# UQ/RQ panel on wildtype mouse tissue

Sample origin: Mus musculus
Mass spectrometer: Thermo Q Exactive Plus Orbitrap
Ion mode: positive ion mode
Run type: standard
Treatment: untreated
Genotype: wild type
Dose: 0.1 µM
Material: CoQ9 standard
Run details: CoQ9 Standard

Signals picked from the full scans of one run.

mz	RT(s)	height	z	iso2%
652.4	455	8.3e3	-	-
696.7	456	3.6e4	1	-
628.5	456	2.2e4	-	-
657.5	456	1.7e4	-	-
632.8	456	1.3e4	-	-
654.6	456	9.0e3	-	-
638.6	458	3.4e4	-	-
797.6	458	1.2e4	1	-
874.8	458	1.1e4	1	-
610.6	459	2.6e4	-	-
610.2	459	1.2e4	-	-
618.6	459	9.4e3	-	-
696.7	459	4.0e4	1	-
661.5	459	1.4e4	-	-
662.7	459	1.2e4	-	-
946.7	459	1.2e4	-	-
888.8	460	1.6e4	-	-
757.6	460	1.2e4	-	-
659.5	461	1.7e4	-	-
771.6	461	1.1e4	-	-
971.7	461	9.5e3	-	-
844.7	461	9.0e3	-	-
700.5	461	8.8e3	-	-
701.5	461	8.5e3	-	-
639.6	461	1.4e4	-	-
714.7	461	1.1e4	-	-
862.7	461	8.6e3	-	-
667.6	462	1.3e4	-	-
900.7	463	1.2e4	-	-
641.6	463	1.0e4	-	-
613.6	463	2.8e4	1	-
610.6	463	2.1e4	1	-
782.7	463	1.0e4	-	-
643.5	463	9.7e3	-	-
692.5	464	8.6e3	-	-
818.6	464	8.2e3	-	-
657.5	465	1.6e4	-	-
771.6	465	1.1e4	-	-
606.4	465	9.3e3	-	-
843.7	466	1.3e4	-	-
